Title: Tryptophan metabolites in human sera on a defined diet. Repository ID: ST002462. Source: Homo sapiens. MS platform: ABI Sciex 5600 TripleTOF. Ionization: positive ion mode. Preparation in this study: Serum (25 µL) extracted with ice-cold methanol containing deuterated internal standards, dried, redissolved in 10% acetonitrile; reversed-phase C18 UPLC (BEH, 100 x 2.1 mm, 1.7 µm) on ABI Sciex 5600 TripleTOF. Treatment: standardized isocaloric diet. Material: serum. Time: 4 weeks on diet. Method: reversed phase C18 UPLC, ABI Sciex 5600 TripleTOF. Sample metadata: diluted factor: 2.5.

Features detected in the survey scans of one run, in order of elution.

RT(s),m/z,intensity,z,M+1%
580,225.172,9.7e1,-,-
580,60.083,2.5e1,-,-
582,131.975,4.3e1,-,-
584,185.133,5.4e1,-,-
584,102.137,3.2e1,-,-
587,60.991,2.0e1,-,-
589,188.075,1.0e2,-,-
589,135.959,8.4e1,-,-
589,183.096,8.3e1,-,-
589,209.136,7.4e1,-,-
589,172.148,7.0e1,-,-
589,237.134,5.7e1,-,-
589,154.144,5.6e1,-,-
589,200.187,5.5e1,-,-
589,207.196,5.3e1,-,-
589,193.102,5.1e1,-,-
589,226.205,4.9e1,-,-
589,158.170,4.6e1,-,-
591,163.127,6.3e1,-,-
593,197.102,8.7e1,-,-
593,234.006,8.5e1,-,-
593,300.180,8.4e1,-,-
593,91.512,8.3e1,-,-
593,131.962,7.1e1,-,-
593,170.099,7.0e1,-,-
593,179.161,6.7e1,-,-
593,235.158,6.6e1,-,-
593,93.078,6.5e1,-,-
596,352.352,2.1e2,-,-
596,86.066,7.7e1,-,-
596,109.074,7.5e1,-,-
596,115.100,6.1e1,-,-
596,222.170,5.2e1,-,-
596,140.000,4.8e1,-,-
596,171.097,4.8e1,-,-
596,115.950,4.6e1,-,-
596,143.047,3.4e1,-,-
600,125.107,2.6e2,-,-
600,313.177,1.5e2,-,-
600,157.982,1.3e2,-,-
600,155.017,1.0e2,-,-
600,253.168,8.7e1,-,-
600,128.081,8.1e1,-,-
600,223.156,7.9e1,-,-
600,74.065,7.6e1,-,-
600,151.087,5.0e1,-,-
600,101.948,4.8e1,-,-
600,100.940,4.4e1,-,-
600,72.085,4.1e1,-,-
600,140.974,4.0e1,-,-
600,113.068,4.0e1,-,-
600,97.072,3.9e1,-,-
600,108.053,3.5e1,-,-
603,179.124,3.0e2,-,-
603,153.141,2.9e2,-,-
603,97.961,2.7e2,-,-
603,195.121,2.7e2,-,-
603,97.974,2.7e2,-,-
603,351.345,2.7e2,-,-
603,141.972,2.6e2,-,-
603,171.117,2.4e2,-,-
603,236.964,2.2e2,-,-
603,197.174,2.2e2,-,-
603,235.195,2.0e2,-,-
603,234.115,1.9e2,-,-
603,129.063,1.9e2,-,-
603,132.078,1.7e2,-,-
603,128.981,1.7e2,-,-
603,87.951,1.5e2,-,-
603,135.129,1.4e2,-,-
603,203.075,1.3e2,-,-
603,351.221,1.3e2,-,-
603,137.109,1.2e2,-,-
603,172.150,1.2e2,-,-
603,182.980,1.0e2,-,-
603,99.053,8.9e1,-,-
603,211.156,8.7e1,-,-
603,133.942,8.7e1,-,-
603,90.954,7.1e1,-,-
603,59.053,6.9e1,-,-
603,158.132,5.6e1,-,-
603,152.084,5.5e1,-,-
603,133.042,5.2e1,-,-
603,161.112,4.1e1,-,-
605,156.116,3.8e1,-,-
607,68.998,8.0e1,-,-
610,79.004,5.4e1,-,-
610,74.942,4.1e1,-,-
612,253.209,1.6e2,-,-
612,145.063,1.3e2,-,-
612,123.092,1.0e2,-,-
612,131.980,9.8e1,-,-
612,181.140,9.2e1,-,-
612,154.104,8.6e1,-,-
612,172.116,5.6e1,-,-
612,84.952,5.6e1,-,-
614,69.998,2.4e2,-,-
614,79.026,1.4e2,-,-
614,315.215,8.7e1,-,-
614,57.938,5.4e1,-,-
614,143.948,4.5e1,-,-
614,81.058,4.5e1,-,-
616,128.963,3.5e2,-,-
616,258.917,3.0e2,-,-
616,142.979,2.2e2,-,-
616,279.123,2.2e2,-,-
616,336.168,2.1e2,-,-
616,188.074,1.9e2,-,-
616,149.106,1.8e2,-,-
616,163.092,1.8e2,-,-
616,110.970,1.8e2,-,-
616,113.044,1.5e2,-,-
616,197.105,1.3e2,-,-
616,135.092,1.3e2,-,-
616,125.975,1.3e2,-,-
616,267.152,1.2e2,-,-
616,104.017,1.1e2,-,-
616,125.997,1.1e2,-,-
616,183.122,1.0e2,-,-
616,132.975,9.8e1,-,-
616,99.957,7.5e1,-,-
616,119.097,6.2e1,-,-
619,229.167,1.4e2,-,-
619,123.064,1.0e2,-,-
619,221.177,8.9e1,-,-
619,186.002,4.7e1,-,-
619,88.118,4.4e1,-,-
619,52.008,3.6e1,-,-
626,237.136,3.0e2,-,-
626,215.148,2.2e2,-,-
626,114.981,2.1e2,-,-
626,261.159,1.5e2,-,-
626,143.047,5.2e1,-,-
626,140.001,5.1e1,-,-
626,83.945,5.1e1,-,-
626,200.094,5.0e1,-,-
626,52.021,4.7e1,-,-
628,295.185,2.5e2,-,-
628,279.191,2.1e2,-,-
628,179.160,2.0e2,-,-
628,367.344,1.9e2,-,-
628,350.294,1.8e2,-,-
628,159.979,1.8e2,-,-
628,251.192,1.3e2,-,-
628,221.141,1.3e2,-,-
628,98.993,1.2e2,-,-
628,207.158,1.1e2,-,-
628,163.127,1.1e2,-,-
628,234.008,1.1e2,-,-
628,185.135,9.4e1,-,-
628,102.021,8.9e1,-,-
628,138.000,7.0e1,-,-
628,169.138,5.1e1,-,-
628,121.038,4.3e1,-,-
630,116.984,8.7e1,-,-
630,123.127,6.3e1,-,-
630,144.995,5.5e1,-,-
633,143.972,2.1e2,-,-
633,213.133,2.0e2,-,-
633,268.132,1.3e2,-,-
633,115.102,9.9e1,-,-
633,231.200,8.8e1,-,-
633,151.090,5.7e1,-,-
635,167.088,9.7e1,-,-
635,223.156,6.6e1,-,-
635,308.242,6.3e1,-,-
637,218.952,4.4e1,-,-
639,138.992,9.3e1,-,-
639,135.938,3.3e1,-,-
642,341.233,2.6e2,-,-
642,110.018,1.5e2,-,-
642,169.103,1.5e2,-,-
642,291.188,1.4e2,-,-
642,103.963,1.4e2,-,-
642,210.135,1.2e2,-,-
642,307.189,9.7e1,-,-
642,167.123,9.5e1,-,-
642,339.307,9.5e1,-,-
642,277.249,8.6e1,-,-
642,158.017,8.5e1,-,-
642,125.976,8.5e1,-,-
642,342.823,8.2e1,-,-
642,275.192,7.3e1,-,-
642,137.072,6.0e1,-,-
642,107.960,5.8e1,-,-
642,269.202,4.9e1,-,-
644,214.203,1.4e2,-,-
644,229.169,1.3e2,-,-
644,171.096,1.1e2,-,-
644,100.084,9.6e1,-,-
644,269.166,8.6e1,-,-
644,158.097,7.7e1,-,-
644,197.099,7.6e1,-,-
644,248.189,7.0e1,-,-
644,158.133,6.2e1,-,-
644,225.983,5.3e1,-,-
644,83.056,4.9e1,-,-
644,181.950,4.4e1,-,-
644,131.064,3.9e1,-,-
649,261.138,3.2e2,1,30
649,153.106,2.6e2,-,-
649,107.094,2.4e2,-,-
649,135.092,2.1e2,-,-
649,327.115,1.1e2,-,-
649,195.121,8.0e1,-,-
649,170.112,7.3e1,-,-
649,134.082,6.5e1,-,-
649,195.158,5.5e1,-,-
649,127.087,4.4e1,-,-
649,135.957,4.3e1,-,-
651,181.141,1.3e2,-,-
651,280.128,8.8e1,-,-
651,200.095,6.4e1,-,-
653,249.210,5.5e1,-,-
656,277.172,1.2e2,-,-
656,235.120,1.1e2,-,-
656,53.847,1.1e2,-,-
656,209.175,6.4e1,-,-
658,373.263,2.0e2,-,-
658,369.229,1.0e2,-,-
658,167.933,8.0e1,-,-
658,141.106,6.1e1,-,-
662,236.964,1.7e2,-,-
662,311.183,8.9e1,-,-
662,52.021,8.6e1,-,-
662,239.153,6.0e1,-,-
662,118.133,5.4e1,-,-
667,94.973,1.3e2,-,-
667,324.217,1.1e2,-,-
667,149.107,1.1e2,-,-
667,70.996,1.1e2,-,-
667,127.051,8.7e1,-,-
667,274.122,6.4e1,-,-
667,249.173,6.1e1,-,-
667,56.015,5.9e1,-,-
667,84.951,5.3e1,-,-
667,133.112,5.2e1,-,-
667,243.911,5.1e1,-,-
667,104.079,4.9e1,-,-
667,86.103,4.6e1,-,-
667,75.950,3.6e1,-,-
669,336.171,1.8e2,-,-
669,126.065,1.6e2,-,-
669,156.981,1.5e2,-,-
669,225.134,1.5e2,-,-
669,221.136,1.5e2,-,-
669,175.994,9.7e1,-,-
669,158.018,9.2e1,-,-
669,82.019,8.8e1,-,-
669,269.165,8.2e1,-,-
669,222.142,7.3e1,-,-
672,94.072,1.1e2,-,-
672,85.001,8.0e1,-,-
672,79.005,5.4e1,-,-
672,144.996,5.0e1,-,-
674,131.979,7.6e1,-,-
676,56.052,2.8e2,-,-
676,61.043,2.7e2,-,-
676,235.157,2.2e2,-,-
676,69.049,2.2e2,-,-
676,197.103,8.0e1,-,-
676,186.005,5.7e1,-,-
676,384.343,5.4e1,-,-
679,108.089,3.2e2,-,-
679,136.074,2.9e2,-,-
679,99.976,2.8e2,-,-
679,393.341,2.3e2,-,-
679,295.188,2.1e2,-,-
679,194.137,2.0e2,-,-
679,351.345,2.0e2,-,-
679,323.219,1.7e2,-,-
679,122.974,1.5e2,-,-
679,148.102,1.4e2,-,-
679,120.092,1.3e2,-,-
679,128.981,1.3e2,-,-
679,201.095,1.3e2,-,-
679,84.051,1.3e2,-,-
679,164.159,1.2e2,-,-
679,351.214,1.2e2,-,-
679,101.972,1.1e2,-,-
679,299.174,1.1e2,-,-
679,161.113,9.8e1,-,-
679,251.211,9.8e1,-,-
679,184.904,9.4e1,-,-
679,98.992,9.2e1,-,-
679,155.017,8.6e1,-,-
679,144.115,8.3e1,-,-
679,144.010,8.3e1,-,-
679,111.053,8.1e1,-,-
679,193.103,7.5e1,-,-
679,143.048,7.4e1,-,-
679,172.114,6.1e1,-,-
681,69.998,2.8e2,-,-
681,239.152,1.5e2,-,-
681,199.114,9.5e1,-,-
681,313.235,8.2e1,-,-
681,171.163,8.1e1,-,-
681,157.099,7.6e1,-,-
681,141.104,6.9e1,-,-
681,150.041,5.7e1,-,-
683,190.952,3.4e2,-,-
683,186.975,3.3e2,-,-
683,353.358,3.0e2,-,-
683,130.061,3.0e2,-,-
683,342.317,3.0e2,-,-
683,137.110,2.8e2,-,-
683,261.161,2.6e2,-,-
683,117.969,2.4e2,-,-
683,220.203,2.4e2,-,-
683,139.125,2.4e2,-,-
683,95.094,2.4e2,-,-
683,172.994,2.1e2,-,-
683,251.154,1.9e2,-,-
683,129.080,1.8e2,-,-
683,110.968,1.7e2,-,-
683,167.124,1.6e2,-,-
683,81.943,1.5e2,-,-
683,144.079,1.5e2,-,-
683,137.075,1.4e2,-,-
683,123.065,1.4e2,-,-
683,125.997,9.1e1,-,-
685,128.081,7.5e1,-,-
685,105.963,6.6e1,-,-
685,131.978,6.4e1,-,-
685,133.942,5.7e1,-,-
688,218.130,1.5e2,-,-
688,215.148,1.5e2,-,-
688,140.106,1.4e2,-,-
688,273.197,1.4e2,-,-
688,178.141,1.0e2,-,-
688,307.187,9.8e1,-,-
688,223.190,9.0e1,-,-
688,133.114,8.4e1,-,-
688,111.090,7.3e1,-,-
688,116.081,6.5e1,-,-
688,101.948,5.2e1,-,-
688,171.015,5.1e1,-,-
690,311.182,3.1e2,-,-
690,207.158,1.3e2,-,-
690,269.205,1.2e2,-,-
690,116.984,1.1e2,-,-
690,323.185,8.1e1,-,-
690,267.226,7.7e1,-,-
690,123.127,6.8e1,-,-
690,225.983,5.5e1,-,-
692,349.225,2.4e2,-,-
692,309.202,2.3e2,-,-
692,165.105,1.8e2,-,-
692,211.117,1.6e2,-,-
692,203.073,1.5e2,-,-
692,253.133,1.4e2,-,-
692,392.334,1.3e2,-,-
692,138.990,1.2e2,-,-
692,140.000,1.0e2,-,-
692,139.087,9.3e1,-,-
692,132.015,8.6e1,-,-
692,91.511,8.3e1,-,-
692,295.146,5.7e1,-,-
692,169.138,4.9e1,-,-
695,84.003,2.0e2,-,-
695,61.011,1.1e2,-,-
695,325.203,8.7e1,-,-
695,249.213,8.1e1,-,-
695,125.975,8.0e1,-,-
695,183.094,7.9e1,-,-
695,309.240,5.9e1,-,-
695,227.223,5.5e1,-,-
697,185.135,2.3e2,-,-
697,110.069,1.3e2,-,-
697,235.123,8.0e1,-,-
697,197.174,6.5e1,-,-
699,311.277,2.5e2,-,-
699,234.116,1.6e2,-,-
699,97.973,1.6e2,-,-
699,91.061,1.3e2,-,-
699,223.156,1.1e2,-,-
699,277.171,9.5e1,-,-
699,172.151,5.7e1,-,-
699,297.164,5.6e1,-,-
704,175.165,3.2e2,-,-
704,266.203,2.8e2,-,-
704,397.230,2.2e2,-,-
704,212.194,2.1e2,-,-
704,295.180,1.2e2,-,-
704,332.258,1.1e2,-,-
704,341.193,8.8e1,-,-
704,164.161,8.2e1,-,-
704,367.214,7.8e1,-,-
704,109.074,7.2e1,-,-
704,378.283,6.9e1,-,-
704,200.096,6.6e1,-,-
704,115.087,5.3e1,-,-
706,161.149,9.8e1,-,-
708,292.221,1.5e2,-,-
708,465.500,9.9e1,-,-
708,363.223,7.3e1,-,-
711,411.289,2.4e2,-,-
711,242.094,1.6e2,-,-
711,224.095,1.6e2,-,-
711,195.091,1.6e2,-,-
